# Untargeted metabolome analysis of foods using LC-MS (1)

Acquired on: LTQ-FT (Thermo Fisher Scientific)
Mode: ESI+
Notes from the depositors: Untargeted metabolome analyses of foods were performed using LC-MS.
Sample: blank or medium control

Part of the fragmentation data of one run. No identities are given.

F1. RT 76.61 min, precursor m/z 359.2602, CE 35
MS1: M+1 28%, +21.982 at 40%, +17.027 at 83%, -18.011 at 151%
strong (>30%): 342.312
medium (5-30%): 205.068 223.138 235.186 252.796 275.284 289.244 293.168 328.963 343.354

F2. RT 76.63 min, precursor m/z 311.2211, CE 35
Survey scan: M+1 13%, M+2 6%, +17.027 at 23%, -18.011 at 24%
strong (>30%): 293.223
medium (5-30%): 253.118 275.143
weak (<5%): 182.782 223.151 239.213 241.207

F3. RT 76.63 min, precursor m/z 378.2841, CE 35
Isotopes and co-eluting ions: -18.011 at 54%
strong (>30%): 336.991 360.276 360.993
medium (5-30%): 126.944 140.967 173.224 284.240 288.757 293.061 323.277

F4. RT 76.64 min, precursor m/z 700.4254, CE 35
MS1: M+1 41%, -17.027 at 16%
strong (>30%): 683.273
medium (5-30%): 353.308 577.237 595.125 624.019 658.823
weak (<5%): 312.965 463.260 489.460 638.313

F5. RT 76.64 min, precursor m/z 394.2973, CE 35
strong (>30%): 236.184 273.142 313.313 345.336 362.683 376.991
medium (5-30%): 136.888 227.153 326.225 341.676

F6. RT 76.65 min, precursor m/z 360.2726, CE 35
strong (>30%): 342.148
medium (5-30%): 174.981 204.823 235.217 239.226 249.115 252.221 275.302 293.100 343.097

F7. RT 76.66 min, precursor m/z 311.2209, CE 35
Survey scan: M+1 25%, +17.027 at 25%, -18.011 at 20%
strong (>30%): 293.289
medium (5-30%): 253.003 275.132
weak (<5%): 211.098 213.166 227.156 229.000 255.301 269.263 302.828

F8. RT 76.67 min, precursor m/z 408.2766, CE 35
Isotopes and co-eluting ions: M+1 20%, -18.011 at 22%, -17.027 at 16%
strong (>30%): 341.262 390.414
medium (5-30%): 247.176 301.345 319.095 372.344 372.962 374.685 385.195 391.328

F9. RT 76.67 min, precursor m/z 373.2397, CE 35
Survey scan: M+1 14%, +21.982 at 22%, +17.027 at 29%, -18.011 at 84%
strong (>30%): 355.189
medium (5-30%): 173.043 175.197 225.079 243.188 265.297 279.254 281.260 327.302 337.207

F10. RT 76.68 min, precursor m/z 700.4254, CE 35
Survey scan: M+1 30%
strong (>30%): 683.303
medium (5-30%): 309.093 313.106 400.877 682.035
weak (<5%): 269.230 357.064 551.722 643.658 686.227

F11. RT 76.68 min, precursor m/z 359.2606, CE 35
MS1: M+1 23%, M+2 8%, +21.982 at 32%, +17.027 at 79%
strong (>30%): 342.273
medium (5-30%): 155.062 193.136 209.202 235.103 247.274 275.315 293.363 310.891 343.049

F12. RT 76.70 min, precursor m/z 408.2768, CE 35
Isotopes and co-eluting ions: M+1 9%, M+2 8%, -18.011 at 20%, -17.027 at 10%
strong (>30%): 355.345 390.263 390.902
medium (5-30%): 212.776 215.196 239.167 248.281 299.142 373.127 399.405

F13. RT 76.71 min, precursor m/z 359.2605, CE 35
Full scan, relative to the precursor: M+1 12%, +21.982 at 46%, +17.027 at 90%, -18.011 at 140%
strong (>30%): 341.277
medium (5-30%): 251.277 265.332
weak (<5%): 159.157 179.146 247.248 323.152

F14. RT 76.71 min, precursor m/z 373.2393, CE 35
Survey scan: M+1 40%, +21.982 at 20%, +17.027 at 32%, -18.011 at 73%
strong (>30%): 355.386
medium (5-30%): 175.196 279.261 309.298 327.125 337.136 339.373 354.764 364.096
weak (<5%): 342.076

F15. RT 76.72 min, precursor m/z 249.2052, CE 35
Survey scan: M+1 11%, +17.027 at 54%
strong (>30%): 172.875
medium (5-30%): 116.852 174.965
weak (<5%): 96.924 149.115 179.144 231.256

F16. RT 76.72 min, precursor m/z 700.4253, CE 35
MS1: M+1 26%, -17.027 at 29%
strong (>30%): 683.259
medium (5-30%): 313.164 440.498 508.481 551.274 636.831 664.574
weak (<5%): 344.313 533.276 639.564

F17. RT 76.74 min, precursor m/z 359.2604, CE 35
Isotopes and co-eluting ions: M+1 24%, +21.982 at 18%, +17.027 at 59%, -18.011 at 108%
strong (>30%): 341.273
medium (5-30%): 251.301 323.261
weak (<5%): 135.007 165.057 265.291 305.365 315.288 318.122

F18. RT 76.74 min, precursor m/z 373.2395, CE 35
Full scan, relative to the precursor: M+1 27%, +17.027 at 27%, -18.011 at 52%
strong (>30%): 279.185 281.200 355.264
medium (5-30%): 173.169 239.179 269.338 327.156 356.388 364.018
weak (<5%): 265.138

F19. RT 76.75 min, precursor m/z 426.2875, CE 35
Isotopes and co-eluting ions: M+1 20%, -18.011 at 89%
strong (>30%): 408.075
medium (5-30%): 161.147 254.093 281.213 309.361 357.163 363.127 372.992 391.019 408.868

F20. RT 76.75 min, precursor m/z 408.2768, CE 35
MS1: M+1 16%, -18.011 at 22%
strong (>30%): 390.401
medium (5-30%): 213.116 269.088 323.278 341.202 354.340 364.970 373.021 391.342
weak (<5%): 273.277

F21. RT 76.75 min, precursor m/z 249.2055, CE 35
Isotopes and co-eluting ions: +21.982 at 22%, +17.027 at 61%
strong (>30%): 172.957
medium (5-30%): 117.018 174.844 231.057
weak (<5%): 191.005 193.072 221.096 231.943

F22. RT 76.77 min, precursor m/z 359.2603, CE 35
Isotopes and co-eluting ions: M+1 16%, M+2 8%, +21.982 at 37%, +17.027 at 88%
strong (>30%): 251.237 341.269
medium (5-30%): 247.138
weak (<5%): 203.081 229.224 265.323 303.266 328.007 342.126 356.348

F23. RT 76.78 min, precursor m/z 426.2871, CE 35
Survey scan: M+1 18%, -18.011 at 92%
strong (>30%): 408.073
medium (5-30%): 156.901 267.270 273.318 335.326 375.837 377.312 384.779 390.099 395.469

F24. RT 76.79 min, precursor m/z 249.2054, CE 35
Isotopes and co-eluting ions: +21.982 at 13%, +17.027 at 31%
strong (>30%): 173.061
medium (5-30%): 116.949 174.886
weak (<5%): 100.991 190.890 231.291

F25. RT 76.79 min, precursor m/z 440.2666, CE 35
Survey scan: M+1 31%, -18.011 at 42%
strong (>30%): 404.794 421.793
medium (5-30%): 147.072 149.176 167.032 173.155 283.182 405.402 419.247 422.482

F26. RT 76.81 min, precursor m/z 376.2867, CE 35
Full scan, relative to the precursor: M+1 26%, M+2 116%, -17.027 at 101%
strong (>30%): 341.321 359.113
medium (5-30%): 205.261 273.255 284.058 305.144 327.206 333.318 345.063 358.288

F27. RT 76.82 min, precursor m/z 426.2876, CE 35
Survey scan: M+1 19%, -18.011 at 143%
strong (>30%): 367.351 391.305 408.070
medium (5-30%): 138.957 237.265 287.259 311.243 373.174 377.463 409.478

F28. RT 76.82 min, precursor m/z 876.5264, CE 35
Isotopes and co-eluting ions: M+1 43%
strong (>30%): 265.046 859.368
medium (5-30%): 366.411 665.413 771.315 815.420 833.444 841.237
weak (<5%): 316.799 755.717

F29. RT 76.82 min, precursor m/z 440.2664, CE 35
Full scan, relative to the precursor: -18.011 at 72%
strong (>30%): 422.171 423.209
medium (5-30%): 166.909 307.281 337.162 388.784 404.165 404.973 406.440 412.490

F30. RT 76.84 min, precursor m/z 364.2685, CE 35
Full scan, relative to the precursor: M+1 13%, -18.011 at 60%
strong (>30%): 346.190
medium (5-30%): 119.061 124.960 140.994 189.060 224.196 277.195 295.200 333.167 355.014

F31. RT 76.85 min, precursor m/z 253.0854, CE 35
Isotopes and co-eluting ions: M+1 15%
strong (>30%): 151.063 235.208 238.067
medium (5-30%): 95.054 128.861 197.185 209.008 210.038 217.152 225.181

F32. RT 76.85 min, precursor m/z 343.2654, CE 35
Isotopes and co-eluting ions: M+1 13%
strong (>30%): 325.228
weak (<5%): 307.290

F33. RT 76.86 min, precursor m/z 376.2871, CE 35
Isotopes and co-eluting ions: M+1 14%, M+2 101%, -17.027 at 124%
strong (>30%): 340.273 341.223 358.162 359.146
medium (5-30%): 156.825 188.127 245.226 327.204 344.802 354.892

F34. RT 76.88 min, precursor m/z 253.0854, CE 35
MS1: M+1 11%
strong (>30%): 151.047 235.225
medium (5-30%): 123.081 129.046 141.059 152.092 209.138 217.151 225.213 238.115

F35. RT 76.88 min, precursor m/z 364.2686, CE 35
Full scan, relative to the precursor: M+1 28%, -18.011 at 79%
strong (>30%): 328.830 346.156
medium (5-30%): 121.049 135.076 148.972 165.186 187.233 223.276 237.284 259.224

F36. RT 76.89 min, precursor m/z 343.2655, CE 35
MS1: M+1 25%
strong (>30%): 325.218
weak (<5%): 307.266

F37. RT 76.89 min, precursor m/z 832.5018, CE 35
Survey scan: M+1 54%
strong (>30%): 815.095
medium (5-30%): 269.317 313.071 515.065 559.413 709.256 800.833
weak (<5%): 328.159 447.348 781.466

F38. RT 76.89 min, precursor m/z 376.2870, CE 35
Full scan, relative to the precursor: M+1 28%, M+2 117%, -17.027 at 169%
strong (>30%): 341.255 358.257 359.138
medium (5-30%): 177.161 181.220 274.111 313.141 327.096 330.032 336.299

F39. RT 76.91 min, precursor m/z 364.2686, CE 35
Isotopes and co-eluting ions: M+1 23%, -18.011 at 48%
strong (>30%): 346.327
medium (5-30%): 123.131 125.061 127.080 135.140 219.257 238.786 277.302 295.330 345.682

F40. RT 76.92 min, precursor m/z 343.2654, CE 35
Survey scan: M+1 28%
strong (>30%): 325.257
weak (<5%): 296.975 307.276

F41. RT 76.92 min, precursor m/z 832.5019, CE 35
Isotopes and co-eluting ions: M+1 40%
strong (>30%): 815.252
medium (5-30%): 235.071 313.086 485.245 579.101 771.451 797.577 798.695
weak (<5%): 380.258 394.800

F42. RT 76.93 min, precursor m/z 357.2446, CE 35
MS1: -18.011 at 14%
strong (>30%): 339.324
medium (5-30%): 263.074
weak (<5%): 109.085 118.971 217.090 242.243 243.217 245.171 315.335 325.266

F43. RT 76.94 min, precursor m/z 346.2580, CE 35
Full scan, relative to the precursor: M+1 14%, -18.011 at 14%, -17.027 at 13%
strong (>30%): 275.256 293.264 310.957 328.294
medium (5-30%): 175.149 211.083 251.204 253.070 310.200 329.099

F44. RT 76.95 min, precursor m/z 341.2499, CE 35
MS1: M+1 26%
strong (>30%): 323.364
weak (<5%): 217.148 223.283

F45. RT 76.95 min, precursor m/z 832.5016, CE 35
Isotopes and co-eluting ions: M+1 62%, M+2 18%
strong (>30%): 815.409
medium (5-30%): 269.256 357.087 444.995 491.367 533.315 683.364 727.602 789.987
weak (<5%): 630.133

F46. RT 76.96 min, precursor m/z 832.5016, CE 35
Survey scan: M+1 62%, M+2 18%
strong (>30%): 815.505
medium (5-30%): 269.242 310.139 353.244 357.344 409.192 584.324 712.381 771.835 816.379

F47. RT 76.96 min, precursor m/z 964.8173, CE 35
strong (>30%): 497.387 748.294 864.723
medium (5-30%): 749.772

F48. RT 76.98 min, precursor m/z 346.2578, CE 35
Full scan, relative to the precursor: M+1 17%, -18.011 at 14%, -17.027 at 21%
strong (>30%): 275.271 328.160 328.980
medium (5-30%): 138.948 221.086 235.141 240.907 253.112 279.328 315.170

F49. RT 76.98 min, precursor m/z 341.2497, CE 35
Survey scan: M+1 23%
strong (>30%): 323.357
medium (5-30%): 247.296 299.366
weak (<5%): 135.101 171.108 173.016 210.943 295.188

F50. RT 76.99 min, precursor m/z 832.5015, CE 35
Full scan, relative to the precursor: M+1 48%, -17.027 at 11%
strong (>30%): 803.387 815.515 816.418
medium (5-30%): 456.335 485.539 486.218 489.242 667.278 684.388 789.731

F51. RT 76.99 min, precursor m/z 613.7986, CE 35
strong (>30%): 596.417
medium (5-30%): 313.118 399.221 492.131 564.166 577.611 595.278
weak (<5%): 269.860 549.128 567.308

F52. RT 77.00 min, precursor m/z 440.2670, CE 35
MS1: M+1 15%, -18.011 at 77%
strong (>30%): 368.404 391.330 404.837 422.180
medium (5-30%): 154.970 182.978 199.079 215.190 321.176 358.939

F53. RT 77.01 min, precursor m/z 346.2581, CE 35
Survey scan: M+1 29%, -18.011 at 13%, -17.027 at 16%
strong (>30%): 275.212 293.259 328.170 328.975
medium (5-30%): 133.172 177.198 252.958 295.107 311.058 315.189

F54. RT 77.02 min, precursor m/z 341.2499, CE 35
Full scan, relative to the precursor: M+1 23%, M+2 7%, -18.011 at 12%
strong (>30%): 323.288
weak (<5%): 149.109 161.081 175.097 183.098 299.232 313.140

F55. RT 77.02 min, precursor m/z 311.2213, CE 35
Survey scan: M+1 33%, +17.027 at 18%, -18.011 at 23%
strong (>30%): 293.243
medium (5-30%): 253.199 275.173
weak (<5%): 197.117 227.084 239.193

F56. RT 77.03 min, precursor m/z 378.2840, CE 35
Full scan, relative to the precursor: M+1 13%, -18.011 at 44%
strong (>30%): 360.264 361.321
medium (5-30%): 119.075 137.102 147.122 164.917 288.953 320.331 343.122 351.361

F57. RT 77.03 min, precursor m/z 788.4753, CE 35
strong (>30%): 771.214
medium (5-30%): 397.192 402.788 441.212 489.014 577.407 727.370 769.904
weak (<5%): 353.140 551.306

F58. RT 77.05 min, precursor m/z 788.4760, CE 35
strong (>30%): 770.593 771.280
medium (5-30%): 225.206 353.216 403.234 447.388 489.346 507.288 679.518 741.808

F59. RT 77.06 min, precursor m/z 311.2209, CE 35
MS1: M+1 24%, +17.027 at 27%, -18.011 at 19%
strong (>30%): 293.160
medium (5-30%): 253.196 275.153
weak (<5%): 143.002 195.182 211.021 225.115 229.023 236.886 251.067

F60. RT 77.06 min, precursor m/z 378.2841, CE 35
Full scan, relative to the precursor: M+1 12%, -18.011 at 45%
strong (>30%): 342.957 360.274 361.219
medium (5-30%): 133.089 140.893 163.025 183.159 320.289 337.092 369.442

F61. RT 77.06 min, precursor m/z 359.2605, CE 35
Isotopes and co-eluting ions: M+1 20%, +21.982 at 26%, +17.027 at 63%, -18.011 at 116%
strong (>30%): 342.239
medium (5-30%): 235.113 251.196 275.334 293.193 311.079 324.696 328.963 343.206 351.295

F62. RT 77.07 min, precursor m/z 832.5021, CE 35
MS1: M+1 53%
strong (>30%): 815.140 815.934
medium (5-30%): 355.311 441.398 446.696 491.320 530.715 596.037 786.965 816.562

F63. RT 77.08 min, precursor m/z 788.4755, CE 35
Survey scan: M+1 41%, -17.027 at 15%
strong (>30%): 771.191
medium (5-30%): 269.248 309.115 639.430 727.223
weak (<5%): 352.799 397.239 485.212 577.307 683.501

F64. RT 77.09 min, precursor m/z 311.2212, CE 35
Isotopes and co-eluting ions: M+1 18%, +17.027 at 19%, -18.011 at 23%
strong (>30%): 293.155
medium (5-30%): 253.188 275.159
weak (<5%): 183.131 197.183 211.015 238.973 247.043 251.175 265.140

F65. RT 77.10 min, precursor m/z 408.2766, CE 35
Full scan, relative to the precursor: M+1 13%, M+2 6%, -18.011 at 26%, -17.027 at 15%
strong (>30%): 390.330
medium (5-30%): 197.004 243.235 252.955 341.365 355.197 359.156 367.249 373.317 391.386

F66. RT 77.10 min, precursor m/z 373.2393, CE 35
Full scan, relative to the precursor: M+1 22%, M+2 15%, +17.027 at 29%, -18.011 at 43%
strong (>30%): 355.244
medium (5-30%): 215.152 243.013 265.220 279.249 281.280 327.109 337.132
weak (<5%): 313.040 364.174

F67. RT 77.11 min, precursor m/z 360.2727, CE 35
strong (>30%): 342.232 343.054
medium (5-30%): 178.988 192.922 195.036 252.183 253.297 267.012 310.917 324.901

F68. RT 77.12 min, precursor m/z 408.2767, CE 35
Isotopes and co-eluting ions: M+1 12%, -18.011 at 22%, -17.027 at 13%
strong (>30%): 341.366 390.391 391.364
medium (5-30%): 265.132 319.246 323.270 355.124 367.301 372.870 374.706

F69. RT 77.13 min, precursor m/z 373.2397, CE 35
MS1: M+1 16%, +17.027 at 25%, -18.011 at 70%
strong (>30%): 355.270
medium (5-30%): 132.984 229.196 245.243 265.167 279.251 327.337 337.128 354.356 363.878

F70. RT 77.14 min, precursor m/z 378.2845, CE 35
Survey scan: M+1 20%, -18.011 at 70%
strong (>30%): 360.132 361.259
medium (5-30%): 131.089 136.914 144.929 195.239 247.028 248.025 318.296 329.373

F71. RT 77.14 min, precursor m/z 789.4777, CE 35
strong (>30%): 771.967
medium (5-30%): 298.958 772.727
weak (<5%): 269.014 357.344 489.288 552.572 596.308 640.535 762.431

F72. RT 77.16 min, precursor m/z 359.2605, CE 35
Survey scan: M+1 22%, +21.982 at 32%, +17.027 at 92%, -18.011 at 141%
strong (>30%): 341.285
medium (5-30%): 247.154 251.169 342.202
weak (<5%): 122.941 135.115 136.997 224.835 294.933 310.106

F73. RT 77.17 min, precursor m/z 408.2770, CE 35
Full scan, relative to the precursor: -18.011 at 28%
strong (>30%): 372.903 390.415
medium (5-30%): 206.212 261.108 265.103 324.329 341.336 355.305 359.150 377.284

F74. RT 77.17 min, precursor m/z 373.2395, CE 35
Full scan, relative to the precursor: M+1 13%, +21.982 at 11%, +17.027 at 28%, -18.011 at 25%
strong (>30%): 355.273
medium (5-30%): 116.873 215.154 256.779 265.178 279.319 337.119
weak (<5%): 197.156 271.149 326.957

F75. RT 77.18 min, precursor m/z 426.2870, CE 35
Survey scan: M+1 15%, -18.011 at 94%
strong (>30%): 281.322 394.300 404.120 405.473 408.163 409.077
medium (5-30%): 227.099 355.237 367.404 383.065

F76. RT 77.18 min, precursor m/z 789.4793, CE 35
strong (>30%): 771.193 772.394
medium (5-30%): 300.090 359.120 441.018 445.702 543.029 668.367 684.489 753.316

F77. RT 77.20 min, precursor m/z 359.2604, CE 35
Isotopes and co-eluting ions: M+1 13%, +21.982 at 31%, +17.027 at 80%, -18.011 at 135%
strong (>30%): 341.271
medium (5-30%): 265.211 323.285
weak (<5%): 339.249 342.061 351.072

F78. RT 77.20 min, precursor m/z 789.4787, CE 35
strong (>30%): 771.189 772.140
medium (5-30%): 269.091 359.098 425.835 429.505 492.073 518.278 728.308 772.889

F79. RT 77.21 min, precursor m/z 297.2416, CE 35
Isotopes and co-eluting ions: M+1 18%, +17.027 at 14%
strong (>30%): 279.199
medium (5-30%): 197.210 221.163 239.171
weak (<5%): 211.059 237.228 253.187

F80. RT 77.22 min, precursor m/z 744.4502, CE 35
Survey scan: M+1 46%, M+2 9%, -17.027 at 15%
strong (>30%): 727.469
medium (5-30%): 295.301 296.994 312.851 445.003 517.164 623.103 639.390 683.281 726.763

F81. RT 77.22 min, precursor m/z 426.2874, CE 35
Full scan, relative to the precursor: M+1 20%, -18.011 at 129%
strong (>30%): 384.790 408.336 409.412
medium (5-30%): 159.007 163.157 245.122 281.122 355.361 391.329 417.988

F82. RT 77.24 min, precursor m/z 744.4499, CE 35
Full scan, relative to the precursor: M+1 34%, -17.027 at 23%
strong (>30%): 727.187
medium (5-30%): 313.166 639.461 721.611
weak (<5%): 268.984 342.997 400.921 418.904 488.890 683.570

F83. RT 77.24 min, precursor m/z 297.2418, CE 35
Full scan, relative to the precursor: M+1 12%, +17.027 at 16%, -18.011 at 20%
strong (>30%): 279.178
medium (5-30%): 239.219 261.130
weak (<5%): 108.943 155.051 197.072 223.114 237.224 251.215 253.033

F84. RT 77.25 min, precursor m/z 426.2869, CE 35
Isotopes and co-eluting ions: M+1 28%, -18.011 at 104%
strong (>30%): 408.206
medium (5-30%): 337.071 357.421 374.413 391.284 409.062
weak (<5%): 385.178

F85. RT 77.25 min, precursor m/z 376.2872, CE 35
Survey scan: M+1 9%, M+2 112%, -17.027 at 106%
strong (>30%): 341.261 359.069
medium (5-30%): 140.883 145.170 156.987 291.115 309.246 335.085 348.278 358.130

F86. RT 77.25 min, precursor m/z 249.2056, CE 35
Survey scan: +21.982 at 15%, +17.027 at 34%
strong (>30%): 172.951
medium (5-30%): 111.964 117.026
weak (<5%): 193.082

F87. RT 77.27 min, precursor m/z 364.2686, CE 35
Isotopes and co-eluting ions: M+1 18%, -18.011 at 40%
strong (>30%): 346.164
medium (5-30%): 123.068 133.109 135.089 147.073 193.090 223.201 295.079 329.290 347.243

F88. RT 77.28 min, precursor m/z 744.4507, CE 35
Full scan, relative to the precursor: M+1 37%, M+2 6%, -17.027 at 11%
strong (>30%): 727.414
medium (5-30%): 269.217 309.327 489.093 545.148 623.674 639.412 683.323
weak (<5%): 343.204 441.441

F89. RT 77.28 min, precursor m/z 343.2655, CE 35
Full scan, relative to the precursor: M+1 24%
strong (>30%): 325.276
weak (<5%): 307.301

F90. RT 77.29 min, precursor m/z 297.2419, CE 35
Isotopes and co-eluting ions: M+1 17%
strong (>30%): 279.149
medium (5-30%): 239.033
weak (<5%): 153.051 154.877 197.119 203.054 209.001 221.204

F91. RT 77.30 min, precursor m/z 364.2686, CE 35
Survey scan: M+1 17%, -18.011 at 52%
strong (>30%): 168.983 179.031 208.816 328.801 346.388
medium (5-30%): 121.056 125.024 136.964 141.066 327.738

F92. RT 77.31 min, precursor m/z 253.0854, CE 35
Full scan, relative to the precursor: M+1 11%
strong (>30%): 150.982
medium (5-30%): 128.960 152.113 169.135 182.104 197.053 225.238 235.162 239.105
weak (<5%): 123.108

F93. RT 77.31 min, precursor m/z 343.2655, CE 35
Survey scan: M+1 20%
strong (>30%): 325.331

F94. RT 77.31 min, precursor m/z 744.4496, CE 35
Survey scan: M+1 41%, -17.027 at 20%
strong (>30%): 728.356
medium (5-30%): 508.451 532.908 684.326 727.545
weak (<5%): 263.138 312.962 314.298 640.279 709.004

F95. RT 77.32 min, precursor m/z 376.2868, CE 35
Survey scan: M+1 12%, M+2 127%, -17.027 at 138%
strong (>30%): 341.308 358.347 359.278
medium (5-30%): 154.180 174.988 202.038 292.139 295.293 312.709 327.091

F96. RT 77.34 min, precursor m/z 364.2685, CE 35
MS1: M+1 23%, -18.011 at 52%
strong (>30%): 134.990 346.181
medium (5-30%): 133.158 141.060 148.934 166.953 175.228 327.923 329.107 347.140

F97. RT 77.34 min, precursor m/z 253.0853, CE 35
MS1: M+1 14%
strong (>30%): 151.034 235.182 238.166
medium (5-30%): 152.038 207.104 211.180 217.116 225.158 226.011 239.209

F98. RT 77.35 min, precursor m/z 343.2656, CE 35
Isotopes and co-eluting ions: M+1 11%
strong (>30%): 325.283
weak (<5%): 307.218

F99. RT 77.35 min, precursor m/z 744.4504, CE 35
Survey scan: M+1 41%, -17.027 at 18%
strong (>30%): 728.219
medium (5-30%): 445.055 622.367 624.753
weak (<5%): 269.093 340.980 463.274 595.885 623.437 684.446

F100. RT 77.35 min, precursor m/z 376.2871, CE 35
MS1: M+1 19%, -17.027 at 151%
strong (>30%): 327.005 341.166 359.067
medium (5-30%): 114.946 169.072 250.198 251.064 285.329 346.831 357.950

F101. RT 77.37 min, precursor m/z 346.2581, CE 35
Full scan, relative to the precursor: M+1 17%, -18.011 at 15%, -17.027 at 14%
strong (>30%): 275.191 293.119 310.969 328.274 329.068
medium (5-30%): 179.067 197.208 235.180 250.912 327.161

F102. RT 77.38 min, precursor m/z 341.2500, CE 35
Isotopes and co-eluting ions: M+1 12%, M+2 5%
strong (>30%): 323.336
weak (<5%): 120.965 135.047 247.180

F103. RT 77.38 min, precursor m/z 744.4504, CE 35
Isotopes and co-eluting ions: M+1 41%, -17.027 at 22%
strong (>30%): 728.310
medium (5-30%): 691.409 727.153
weak (<5%): 265.272 397.145 622.143 684.473 713.252 714.047 742.321

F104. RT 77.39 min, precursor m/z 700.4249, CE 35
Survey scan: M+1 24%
strong (>30%): 683.298
medium (5-30%): 269.012 313.211 533.375 579.113 639.287 654.080 664.625 681.901 692.165

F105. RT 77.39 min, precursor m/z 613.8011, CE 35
strong (>30%): 596.199
medium (5-30%): 256.237 356.823 423.297 425.487 443.118 471.371 539.564 595.184 597.599

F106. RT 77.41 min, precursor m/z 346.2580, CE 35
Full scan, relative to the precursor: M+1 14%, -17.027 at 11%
strong (>30%): 253.104 275.323 293.331 310.207 310.892 328.231
medium (5-30%): 193.186 197.091 296.776 329.241

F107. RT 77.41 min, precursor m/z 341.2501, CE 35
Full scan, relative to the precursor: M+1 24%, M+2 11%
strong (>30%): 323.350
medium (5-30%): 247.286
weak (<5%): 134.996 157.002 175.100 245.236 295.340

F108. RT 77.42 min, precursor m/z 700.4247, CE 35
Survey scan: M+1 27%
strong (>30%): 683.312
medium (5-30%): 312.906 445.187 595.056
weak (<5%): 269.109 357.192 367.373 397.146 579.242 664.283

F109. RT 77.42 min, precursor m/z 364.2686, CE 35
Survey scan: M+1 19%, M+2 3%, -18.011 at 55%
strong (>30%): 277.185 278.924 305.060 347.198
medium (5-30%): 151.082 158.047 179.155 321.354 329.822 356.761

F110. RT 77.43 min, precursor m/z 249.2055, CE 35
strong (>30%): 172.963
medium (5-30%): 115.030 116.920 174.879 193.154 221.228 231.213
weak (<5%): 100.986

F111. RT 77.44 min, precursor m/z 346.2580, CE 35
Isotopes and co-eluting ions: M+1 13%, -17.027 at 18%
strong (>30%): 293.324 328.050 329.105
medium (5-30%): 151.084 159.075 175.074 211.109 235.084 241.203 253.061

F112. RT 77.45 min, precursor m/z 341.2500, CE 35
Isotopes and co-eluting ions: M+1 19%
strong (>30%): 323.298
medium (5-30%): 247.256
weak (<5%): 121.136 134.952

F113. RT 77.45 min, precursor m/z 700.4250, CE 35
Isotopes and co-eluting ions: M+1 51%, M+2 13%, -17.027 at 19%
strong (>30%): 683.234
medium (5-30%): 269.074
weak (<5%): 309.217 359.057 401.407 579.313 639.239

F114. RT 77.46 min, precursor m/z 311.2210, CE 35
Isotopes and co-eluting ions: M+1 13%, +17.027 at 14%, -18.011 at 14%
strong (>30%): 293.154
medium (5-30%): 253.027 275.310
weak (<5%): 137.128 142.971 197.154 210.994 223.044 239.059 270.160

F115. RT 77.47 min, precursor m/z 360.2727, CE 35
strong (>30%): 275.260 342.183
medium (5-30%): 161.154 191.111 193.055 235.202 310.941 324.272 343.216 351.372

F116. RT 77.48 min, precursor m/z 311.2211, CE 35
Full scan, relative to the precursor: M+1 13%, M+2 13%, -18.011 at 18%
strong (>30%): 293.242
medium (5-30%): 183.046 225.208 253.163 275.263
weak (<5%): 143.030 211.028 238.891 265.180 288.321

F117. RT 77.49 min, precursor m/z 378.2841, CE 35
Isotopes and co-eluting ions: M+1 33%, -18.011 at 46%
strong (>30%): 360.204 361.155
medium (5-30%): 133.096 141.138 149.082 181.166 183.101 189.169 288.952 320.113

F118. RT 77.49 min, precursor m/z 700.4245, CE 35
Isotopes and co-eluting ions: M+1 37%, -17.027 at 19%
strong (>30%): 683.287 684.379
medium (5-30%): 397.386 580.464 595.284 596.132 640.277 681.063
weak (<5%): 269.036 500.056
